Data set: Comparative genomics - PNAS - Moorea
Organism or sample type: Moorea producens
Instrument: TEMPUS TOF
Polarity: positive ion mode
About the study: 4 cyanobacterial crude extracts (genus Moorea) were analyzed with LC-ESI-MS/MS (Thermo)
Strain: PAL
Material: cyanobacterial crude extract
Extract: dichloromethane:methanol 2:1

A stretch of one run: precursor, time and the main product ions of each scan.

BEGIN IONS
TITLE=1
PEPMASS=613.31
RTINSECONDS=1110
537.1860 7
538.3434 4
539.3455 23
540.2673 32
565.6975 2
567.3535 16
568.2583 8
569.3093 100
581.3181 7
596.3396 2
END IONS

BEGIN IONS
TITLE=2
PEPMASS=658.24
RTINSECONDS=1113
227.8428 2
332.0941 4
431.1027 30
446.0021 2
510.2455 3
541.0137 18
555.1399 7
559.0571 100
573.1257 9
640.1667 3
END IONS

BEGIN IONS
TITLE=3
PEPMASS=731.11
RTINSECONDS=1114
330.2022 16
432.2693 17
470.9218 12
489.0284 18
492.1614 56
543.1085 12
620.7632 11
639.0962 89
671.1443 100
699.3962 10
END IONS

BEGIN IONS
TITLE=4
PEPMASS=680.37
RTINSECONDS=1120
468.0866 23
469.0060 5
480.0381 3
482.1211 2
562.5613 3
563.2073 30
564.1125 4
581.1384 100
582.1340 19
608.2456 9
END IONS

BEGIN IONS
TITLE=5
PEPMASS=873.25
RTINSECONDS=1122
632.8879 10
637.1199 5
661.0505 6
693.4414 15
697.3730 3
753.1434 55
754.0702 15
813.2723 100
814.2780 3
837.0605 3
END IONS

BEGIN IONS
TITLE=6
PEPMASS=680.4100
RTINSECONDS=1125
468.1732 21
469.1519 3
480.1623 6
563.1940 29
564.1080 8
580.5200 2
581.1274 100
582.1792 20
595.1150 3
608.1316 8
END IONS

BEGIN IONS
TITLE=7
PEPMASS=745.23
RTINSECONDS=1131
449.1658 9
474.2104 11
492.1992 52
524.1387 14
543.0922 10
557.0906 17
613.1467 17
635.1501 7
653.1152 57
685.1606 100
END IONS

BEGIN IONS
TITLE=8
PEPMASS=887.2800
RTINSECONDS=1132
647.4312 4
675.3894 3
707.3975 30
708.4237 2
735.3748 1
767.3502 59
768.3418 5
795.3553 1
827.2444 100
828.2942 9
END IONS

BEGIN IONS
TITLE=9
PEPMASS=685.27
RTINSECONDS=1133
492.1765 27
503.1317 11
524.1644 9
542.3020 15
581.3551 37
625.3098 50
635.0356 6
641.4888 12
653.2133 100
685.2793 39
END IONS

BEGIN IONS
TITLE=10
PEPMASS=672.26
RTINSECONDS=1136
341.0643 2
345.9872 3
413.7105 3
441.9656 3
445.0955 32
458.2704 1
530.2177 3
555.0865 56
573.0657 100
600.1823 5
END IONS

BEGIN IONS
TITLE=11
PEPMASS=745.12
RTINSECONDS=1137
415.4426 18
452.2367 21
474.2179 19
492.0876 95
523.8713 44
552.0232 32
557.0292 41
635.0737 20
653.1820 100
685.2250 97
END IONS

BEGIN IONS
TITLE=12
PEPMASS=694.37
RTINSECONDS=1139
480.2996 7
482.2231 27
577.2280 34
578.3232 1
595.1323 100
596.2251 4
622.2627 8
648.4459 1
END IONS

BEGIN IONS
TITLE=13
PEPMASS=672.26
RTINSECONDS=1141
332.0682 2
441.9412 2
445.1248 24
458.3415 1
530.1802 3
555.0101 42
555.6487 2
573.0886 100
600.1992 3
644.0500 1
END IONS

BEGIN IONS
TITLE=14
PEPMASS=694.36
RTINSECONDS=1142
381.0249 1
480.3144 6
482.2173 28
549.2400 1
552.2780 1
577.2308 38
595.1561 100
596.1736 3
622.3383 9
648.2184 1
END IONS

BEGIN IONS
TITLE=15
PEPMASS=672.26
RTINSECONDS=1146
345.9760 1
431.0170 1
441.9743 3
445.1445 27
460.1605 2
530.1711 2
555.1111 47
573.0857 100
644.2168 1
654.2535 2
END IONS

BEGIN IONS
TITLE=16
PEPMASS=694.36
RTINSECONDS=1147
381.1053 1
480.2817 5
482.1772 27
549.3436 1
552.2290 1
577.2285 39
578.1610 1
595.1664 100
596.1941 4
622.2495 8
END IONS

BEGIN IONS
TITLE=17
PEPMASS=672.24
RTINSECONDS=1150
227.9748 2
346.1101 2
431.1017 1
441.9930 3
445.0807 30
460.0710 2
555.0677 54
572.2517 1
573.0635 100
644.0728 2
END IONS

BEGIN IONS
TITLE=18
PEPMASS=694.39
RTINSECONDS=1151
381.0240 2
480.2847 4
482.2047 28
483.1913 1
549.1870 1
577.2209 38
578.2065 4
595.1450 100
596.1940 10
622.2273 9
END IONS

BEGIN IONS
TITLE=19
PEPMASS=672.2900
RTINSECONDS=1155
227.9738 2
344.7886 1
346.0194 4
442.0016 2
445.1205 32
459.9637 2
555.1298 42
572.4243 1
573.1067 100
654.0991 2
END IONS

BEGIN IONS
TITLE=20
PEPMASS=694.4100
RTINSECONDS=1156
344.9745 1
480.3044 5
482.1910 28
549.1841 1
577.2234 38
578.2598 2
594.5823 4
595.1938 100
596.1375 9
622.2363 7
END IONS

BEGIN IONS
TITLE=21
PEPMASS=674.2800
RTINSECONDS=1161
445.1000 5
446.1385 18
447.0991 24
555.5540 4
556.2363 11
557.0774 41
573.1240 4
574.0758 24
575.0856 100
601.6351 2
END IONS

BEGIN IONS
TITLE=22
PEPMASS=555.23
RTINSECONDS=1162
344.8615 100
345.7679 3
413.0986 6
413.8615 33
414.7753 1
441.9253 80
442.9197 4
476.5843 1
516.5613 1
527.2446 4
END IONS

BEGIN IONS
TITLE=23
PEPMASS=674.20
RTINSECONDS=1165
345.9465 6
445.1589 24
445.9523 20
446.9732 7
554.8562 9
556.1309 32
557.0107 43
573.2543 16
574.0386 100
575.0930 71
END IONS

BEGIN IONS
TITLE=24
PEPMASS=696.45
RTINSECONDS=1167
481.1829 5
482.2795 11
483.1841 22
578.2275 38
579.2551 12
595.2585 20
596.1555 100
597.1665 28
623.2142 7
624.2004 5
END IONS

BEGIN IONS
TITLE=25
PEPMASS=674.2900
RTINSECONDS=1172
445.1506 4
446.1449 15
447.1024 14
532.1666 3
555.9424 14
557.0571 55
573.1533 5
574.0975 20
575.0775 100
646.1464 10
END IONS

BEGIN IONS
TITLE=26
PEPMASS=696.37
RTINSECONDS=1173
481.3987 4
482.2613 10
483.1978 25
577.2651 11
578.2295 50
579.2102 14
595.2812 23
596.1951 100
597.1425 30
623.2542 14
END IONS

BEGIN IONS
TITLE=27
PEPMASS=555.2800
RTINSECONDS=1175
344.8196 94
345.6581 17
413.8118 31
416.7875 5
441.7784 100
442.8934 23
499.2676 9
END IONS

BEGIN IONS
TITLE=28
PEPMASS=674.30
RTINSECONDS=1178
415.7491 4
444.9833 4
446.2159 18
447.1052 13
555.2744 4
556.0991 9
557.0474 52
574.1227 21
575.0286 100
656.0822 6
END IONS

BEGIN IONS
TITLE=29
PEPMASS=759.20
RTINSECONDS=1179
373.8569 14
413.9736 11
492.3123 39
552.5587 13
570.8445 17
583.9048 18
649.2301 10
667.1465 100
699.2568 75
727.2721 24
END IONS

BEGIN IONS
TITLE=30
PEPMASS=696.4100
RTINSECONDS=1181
481.2181 4
482.2272 10
483.1990 21
577.3174 4
578.2188 31
579.1793 11
595.2341 16
596.1873 100
597.1919 18
623.3220 8
END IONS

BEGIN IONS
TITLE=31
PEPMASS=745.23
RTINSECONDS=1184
449.2338 15
492.2690 31
502.9856 12
523.7610 20
572.6663 13
613.1107 18
653.1274 61
671.9910 11
685.2821 100
713.3789 15
END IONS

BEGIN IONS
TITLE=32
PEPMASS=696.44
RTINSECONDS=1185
481.2193 6
482.1716 13
483.1818 18
484.1518 5
578.2612 40
579.3108 15
595.2222 19
596.1589 100
597.2012 38
623.2888 5
END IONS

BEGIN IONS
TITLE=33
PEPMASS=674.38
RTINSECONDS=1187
442.9326 5
446.1905 8
447.2126 12
532.6484 2
554.6311 3
555.9548 10
557.0339 35
572.9358 5
574.1744 25
575.1411 100
END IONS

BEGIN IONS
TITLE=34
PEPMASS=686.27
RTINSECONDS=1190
228.0815 3
345.9058 3
441.9730 5
459.1505 54
544.2080 3
555.0220 43
569.1260 42
573.0728 100
587.0931 81
668.0857 8
END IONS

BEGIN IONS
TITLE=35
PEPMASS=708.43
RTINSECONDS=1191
482.1584 34
494.2329 10
496.1855 11
577.2610 20
591.2332 47
595.1326 74
596.2095 10
609.1680 100
610.1663 15
636.2007 11
END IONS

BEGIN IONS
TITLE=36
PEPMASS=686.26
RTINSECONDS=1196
442.3049 2
444.9448 2
459.1438 40
460.0145 2
555.1216 7
569.1323 40
573.1666 14
587.1030 100
658.1367 4
668.1379 4
END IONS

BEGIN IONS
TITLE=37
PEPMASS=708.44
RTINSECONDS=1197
482.2119 32
494.1812 6
496.1793 4
577.2537 5
591.2407 50
592.2268 4
595.2079 21
609.1582 100
610.1877 15
636.2888 12
END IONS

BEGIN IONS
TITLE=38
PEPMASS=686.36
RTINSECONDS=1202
331.8869 2
360.0430 3
441.8047 3
459.1092 36
544.4865 4
555.0593 4
569.0710 53
573.0798 8
587.0845 100
667.7126 3
END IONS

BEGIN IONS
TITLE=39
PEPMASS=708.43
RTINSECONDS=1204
482.2603 36
483.1544 4
494.2130 5
496.1592 4
591.2588 52
592.2295 11
595.1898 13
609.1804 100
610.2128 20
636.2631 13
END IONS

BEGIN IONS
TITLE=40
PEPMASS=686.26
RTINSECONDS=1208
317.7063 2
441.7829 2
459.1175 33
460.0418 3
544.4277 3
555.0969 3
569.0820 58
573.1425 10
587.0989 100
653.3342 2
END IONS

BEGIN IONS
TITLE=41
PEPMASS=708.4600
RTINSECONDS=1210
482.1906 38
483.1796 4
494.1573 5
591.2275 58
592.3271 17
595.1218 8
596.1001 4
609.1973 100
610.2144 31
636.1796 13
END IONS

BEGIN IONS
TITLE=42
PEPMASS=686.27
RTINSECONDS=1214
442.0331 3
456.1546 2
459.1540 33
554.9418 2
569.0964 46
573.2026 7
580.6991 2
587.1431 100
654.1965 3
668.3511 2
END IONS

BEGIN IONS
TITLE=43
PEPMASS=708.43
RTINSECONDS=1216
482.2267 28
483.3206 5
494.3362 7
591.2435 46
592.1630 3
595.1846 3
609.1473 100
610.2048 17
636.1169 12
637.3379 4
END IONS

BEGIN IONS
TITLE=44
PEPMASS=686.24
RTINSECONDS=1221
344.7499 7
373.0199 10
459.0959 35
544.2747 7
569.0100 24
573.0848 6
587.1262 100
610.0874 7
627.2004 6
653.5466 6
END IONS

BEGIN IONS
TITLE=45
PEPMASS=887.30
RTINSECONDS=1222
625.7706 4
675.0862 3
707.3176 16
708.2627 3
767.2686 71
768.1907 13
779.3517 2
808.8120 2
827.2291 100
828.2374 19
END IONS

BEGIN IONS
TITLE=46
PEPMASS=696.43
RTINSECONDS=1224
482.0463 18
483.1728 25
577.1912 5
578.2162 40
579.2125 20
595.2515 19
596.2407 100
597.1555 45
598.1216 7
624.3398 8
END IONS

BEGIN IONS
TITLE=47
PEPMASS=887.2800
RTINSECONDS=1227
477.1180 5
675.2837 5
707.1685 48
708.0764 4
723.2581 8
767.2322 57
768.1663 6
819.0475 7
827.2803 100
828.2712 45
END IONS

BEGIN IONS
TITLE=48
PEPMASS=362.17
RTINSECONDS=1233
131.0765 8
145.0724 6
157.0562 7
170.9991 10
180.1519 5
204.7880 4
213.1192 9
247.0453 29
278.0974 15
330.1428 100
END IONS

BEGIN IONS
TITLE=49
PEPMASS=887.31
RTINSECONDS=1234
433.9890 4
615.4752 4
647.2697 4
707.2286 22
723.4014 3
767.2493 62
768.2507 17
827.2018 100
828.3293 22
841.6448 3
END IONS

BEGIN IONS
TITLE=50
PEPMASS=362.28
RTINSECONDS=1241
171.1441 10
178.9604 23
204.2484 9
222.1532 8
247.0064 25
278.1483 18
288.2228 15
328.8322 12
330.1669 100
331.3730 8
END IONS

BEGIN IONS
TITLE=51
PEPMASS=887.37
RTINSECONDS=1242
628.7292 2
675.2572 3
707.2620 27
708.2998 4
767.3258 48
768.2200 22
789.6492 2
826.5792 3
827.2366 100
828.2493 25
END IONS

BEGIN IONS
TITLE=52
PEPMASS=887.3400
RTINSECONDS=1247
512.9728 2
573.2009 3
647.2170 2
675.2981 3
707.2649 16
708.4657 7
767.3274 41
768.3481 13
827.2206 100
828.2948 22
END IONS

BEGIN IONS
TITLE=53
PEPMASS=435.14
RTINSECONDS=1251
210.1049 6
332.2607 15
359.9489 93
417.1702 100
END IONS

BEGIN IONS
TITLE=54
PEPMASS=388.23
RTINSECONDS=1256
131.1689 16
139.9415 10
145.1320 16
157.1197 9
164.9825 10
171.0776 18
200.0873 9
346.2140 9
356.0938 100
357.0938 11
END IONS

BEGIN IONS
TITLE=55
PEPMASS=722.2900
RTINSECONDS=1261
469.7411 2
480.3068 7
510.2750 26
552.3140 2
605.2214 39
606.1458 2
623.1757 100
624.1821 10
650.3884 8
704.3612 2
END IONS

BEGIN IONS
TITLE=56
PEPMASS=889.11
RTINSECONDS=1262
571.8828 10
664.4243 7
708.1641 9
718.3357 10
750.2379 13
768.3074 38
810.1241 12
827.4694 12
828.2629 100
829.1793 42
END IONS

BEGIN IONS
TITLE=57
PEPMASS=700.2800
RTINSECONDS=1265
360.0239 1
430.9042 2
469.9148 5
473.1776 43
488.0229 2
530.1658 2
583.1667 70
601.1074 100
655.8257 1
682.3059 2
END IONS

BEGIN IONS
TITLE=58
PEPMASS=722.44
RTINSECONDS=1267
372.7548 2
480.0854 2
510.2099 25
511.2407 4
577.3259 2
605.2063 36
606.2683 7
623.1831 100
624.2141 18
650.3171 7
END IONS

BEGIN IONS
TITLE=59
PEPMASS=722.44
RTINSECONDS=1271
299.3593 1
510.1953 19
511.0488 5
605.2875 36
606.3372 6
623.2161 100
624.2146 29
631.3445 2
650.3589 5
651.2546 2
END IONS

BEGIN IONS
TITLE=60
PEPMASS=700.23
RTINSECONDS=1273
235.2558 3
441.9462 3
469.8633 8
473.0916 39
530.2241 1
583.1101 73
601.0946 100
628.3538 2
629.0684 1
636.7135 2
END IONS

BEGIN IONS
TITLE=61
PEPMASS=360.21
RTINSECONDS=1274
129.1570 10
138.9332 19
145.0880 9
171.0461 10
219.8795 12
232.1133 12
247.0434 12
276.0249 17
328.0846 100
329.1459 12
END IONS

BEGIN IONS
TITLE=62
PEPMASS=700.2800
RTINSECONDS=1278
340.9507 3
345.8226 2
441.8621 2
469.9754 6
473.1520 27
488.8113 3
567.8914 2
583.0813 55
600.0698 2
601.1279 100
END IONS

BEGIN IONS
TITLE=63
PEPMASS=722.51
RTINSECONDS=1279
340.9220 4
510.1425 24
577.5613 4
605.3652 39
606.0872 16
623.2661 100
624.3020 23
649.8208 3
651.2245 6
678.9631 4
END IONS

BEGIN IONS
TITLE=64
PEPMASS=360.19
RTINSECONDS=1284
117.1159 15
138.9494 15
149.0881 19
171.1431 16
185.2205 10
247.0298 25
262.1506 10
275.9929 14
328.0999 100
329.1808 29
END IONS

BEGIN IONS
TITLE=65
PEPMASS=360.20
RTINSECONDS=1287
139.0009 20
145.0325 8
171.2223 11
213.1656 14
220.9668 10
232.2394 10
247.0702 37
276.1327 20
328.1829 100
329.2137 17
END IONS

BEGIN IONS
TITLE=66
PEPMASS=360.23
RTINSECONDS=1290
138.9080 12
143.1537 10
171.0858 13
206.0068 27
213.0495 20
232.1796 15
276.0891 15
328.1586 100
329.2294 17
332.2070 16
END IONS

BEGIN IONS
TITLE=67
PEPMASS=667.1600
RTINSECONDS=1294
517.2375 27
524.0250 6
566.9020 8
607.4722 4
634.9873 100
636.1167 50
636.9650 4
639.2639 6
END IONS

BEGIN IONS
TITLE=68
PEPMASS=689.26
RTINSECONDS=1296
539.1749 98
581.1626 35
583.0200 22
583.7761 30
613.8353 68
614.8323 39
645.0912 99
657.1129 32
658.2874 58
660.9995 100
END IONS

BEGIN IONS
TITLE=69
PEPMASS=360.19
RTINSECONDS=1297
145.0965 8
171.0467 20
180.1735 8
213.7678 8
246.9667 23
247.8246 7
260.0062 11
276.1048 9
328.0728 100
331.9545 9
END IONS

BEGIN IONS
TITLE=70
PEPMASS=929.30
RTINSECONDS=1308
689.2346 5
717.2810 5
749.2449 25
750.3328 4
777.3552 1
809.2844 49
810.3036 4
868.5302 1
869.2535 100
870.2726 16
END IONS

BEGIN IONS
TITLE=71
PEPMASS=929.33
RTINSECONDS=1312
689.3401 5
717.2833 3
749.2898 25
750.3577 3
809.2583 49
810.2389 3
847.2244 1
869.2600 100
870.3097 10
END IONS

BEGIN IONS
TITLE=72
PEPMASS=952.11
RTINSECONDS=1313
634.7664 31
641.1091 37
654.8798 15
695.0564 100
727.0645 45
735.9202 12
754.8470 49
787.0176 94
846.7587 14
906.3943 19
END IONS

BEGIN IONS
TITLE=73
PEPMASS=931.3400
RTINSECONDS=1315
690.1636 5
749.1719 5
750.3152 28
751.2828 12
809.4371 6
810.2850 59
811.3022 17
870.2886 100
871.2659 26
872.2932 9
END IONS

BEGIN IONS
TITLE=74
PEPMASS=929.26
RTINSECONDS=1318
635.4314 5
689.4412 7
748.7046 5
749.3896 26
750.3893 11
809.1218 47
810.2273 14
843.3726 5
869.2411 100
870.1624 21
END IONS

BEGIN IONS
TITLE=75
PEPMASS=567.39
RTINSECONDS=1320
493.9072 6
521.3206 7
522.3206 8
523.2693 44
524.1638 21
535.2031 9
538.3943 5
539.3456 28
549.2289 100
550.2405 32
END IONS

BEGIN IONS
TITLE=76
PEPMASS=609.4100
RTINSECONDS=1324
503.3895 1
515.4023 7
531.3254 44
541.2306 1
549.3005 3
559.2275 18
563.2267 5
577.2637 10
590.5090 2
591.1548 100
END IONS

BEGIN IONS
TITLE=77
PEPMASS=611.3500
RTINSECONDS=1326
517.1951 3
531.2461 3
533.2462 32
561.2139 19
565.1958 8
567.3311 8
579.1311 11
591.1887 4
592.5729 7
593.1951 100
END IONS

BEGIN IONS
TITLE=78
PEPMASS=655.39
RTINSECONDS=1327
239.0457 5
547.4263 6
561.1443 4
563.0023 8
573.1536 6
579.3369 6
604.5334 4
605.2009 100
623.0891 33
637.1021 62
END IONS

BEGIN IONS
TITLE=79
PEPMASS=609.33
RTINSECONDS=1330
513.2229 2
515.4478 5
521.2643 1
531.2603 46
549.2197 5
550.3210 3
559.2603 15
563.2214 4
577.2800 7
591.1503 100
END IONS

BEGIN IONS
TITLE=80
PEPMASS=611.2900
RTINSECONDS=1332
506.2602 15
532.2561 12
533.4280 57
537.4009 18
538.2251 30
561.1552 11
565.2454 19
567.1416 69
568.0867 17
593.2301 100
END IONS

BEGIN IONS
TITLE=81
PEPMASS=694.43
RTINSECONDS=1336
381.1156 1
480.1853 4
482.2003 34
483.2319 2
577.2340 35
578.2896 6
594.4780 3
595.1653 100
596.1729 22
622.2212 12
END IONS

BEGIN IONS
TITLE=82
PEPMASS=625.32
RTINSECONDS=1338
503.3146 5
521.2112 17
537.0801 5
538.1887 100
552.2343 5
565.2080 52
566.0449 10
579.2278 4
581.1841 38
607.1902 65
END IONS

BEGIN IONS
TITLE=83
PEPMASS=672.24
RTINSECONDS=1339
227.8846 2
441.8467 1
445.1429 27
530.0063 2
555.0996 41
573.1118 100
END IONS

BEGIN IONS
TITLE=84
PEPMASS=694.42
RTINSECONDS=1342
381.1575 2
480.2453 6
482.2056 26
483.0838 1
549.1172 1
577.2515 38
578.2568 4
595.1287 100
596.1504 14
622.2598 8
END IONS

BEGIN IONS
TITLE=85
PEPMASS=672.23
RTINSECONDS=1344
332.1101 2
346.0956 3
441.8671 2
445.1215 38
530.1753 2
555.0562 44
572.2244 2
573.0846 100
599.1938 2
653.9419 2
END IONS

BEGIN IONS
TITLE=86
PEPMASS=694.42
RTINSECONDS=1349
344.8337 1
480.2571 5
482.2048 33
549.1106 1
577.2031 38
578.1089 5
595.1562 100
596.1858 16
622.2612 11
648.4875 2
END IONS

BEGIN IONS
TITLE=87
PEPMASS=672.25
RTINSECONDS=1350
344.9073 1
441.7628 7
445.0471 29
530.3309 4
555.0771 40
573.0798 100
600.4241 3
644.0894 1
654.1191 2
END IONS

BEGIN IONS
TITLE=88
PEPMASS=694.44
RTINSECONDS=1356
381.1923 2
480.2394 6
482.1870 27
483.2050 2
577.2329 38
578.2002 6
594.3884 1
595.1428 100
596.1930 14
622.2102 12
END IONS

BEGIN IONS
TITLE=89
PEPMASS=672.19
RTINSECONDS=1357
346.0587 1
373.1256 1
430.8577 4
441.8937 4
445.0963 32
530.2068 2
555.0466 45
573.0642 100
600.3186 1
654.1266 3
END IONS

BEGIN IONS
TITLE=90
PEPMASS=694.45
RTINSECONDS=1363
381.0304 2
480.3191 5
482.2240 30
483.2032 2
577.2161 43
578.2930 6
595.1326 100
596.1461 18
622.2393 9
648.3462 1
END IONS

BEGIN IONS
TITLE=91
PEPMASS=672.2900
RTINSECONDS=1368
227.9150 3
344.7554 3
346.2142 2
372.9490 2
441.8881 2
445.0583 29
458.0682 3
459.8296 3
555.1135 45
573.0857 100
END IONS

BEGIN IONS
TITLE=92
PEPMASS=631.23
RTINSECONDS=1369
537.1633 66
548.9637 20
550.8789 34
551.6587 38
555.0251 71
563.1151 21
569.1641 28
581.0699 15
587.1777 87
613.1429 100
END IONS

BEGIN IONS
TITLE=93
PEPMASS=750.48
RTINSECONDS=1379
480.2039 11
538.2124 22
539.2069 11
633.3044 41
634.1947 17
650.6052 7
651.2568 100
652.2402 32
678.2728 17
679.2502 7
END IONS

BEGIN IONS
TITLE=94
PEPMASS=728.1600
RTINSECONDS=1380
400.4754 7
498.0964 6
501.2175 25
611.2017 100
625.3713 2
628.3110 4
629.0979 94
642.9775 3
709.3505 3
END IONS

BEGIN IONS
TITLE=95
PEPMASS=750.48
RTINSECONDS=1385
480.1950 6
538.1726 19
539.0439 4
633.2451 30
634.3228 13
651.2615 100
652.3044 40
678.2428 5
679.3972 5
717.3943 3
END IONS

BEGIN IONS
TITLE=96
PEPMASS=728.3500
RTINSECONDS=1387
497.8362 5
501.0155 21
530.1970 7
611.0505 69
621.7372 4
628.5906 9
629.2117 100
696.2776 3
END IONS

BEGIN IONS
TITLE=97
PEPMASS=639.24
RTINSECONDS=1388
537.3207 3
551.3630 14
552.2063 100
561.2688 5
579.1942 36
589.2046 10
607.1953 23
610.8885 4
621.1624 48
624.2756 3
END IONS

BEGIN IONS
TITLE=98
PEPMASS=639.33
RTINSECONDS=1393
400.2036 10
519.5648 6
547.0332 10
551.4932 13
552.1726 100
579.1526 39
589.2552 13
607.1580 37
621.0052 65
624.2219 7
END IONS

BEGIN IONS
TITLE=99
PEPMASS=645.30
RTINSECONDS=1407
537.2224 97
557.2954 3
569.1360 25
577.3832 2
601.3917 4
612.2229 3
613.0271 100
618.3354 3
620.5698 3
627.1235 3
END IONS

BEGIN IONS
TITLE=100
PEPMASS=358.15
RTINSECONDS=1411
173.0854 2
211.1801 2
218.1381 2
244.0967 3
245.1494 2
258.1713 11
274.2246 1
284.2046 2
292.1788 2
326.1195 100
END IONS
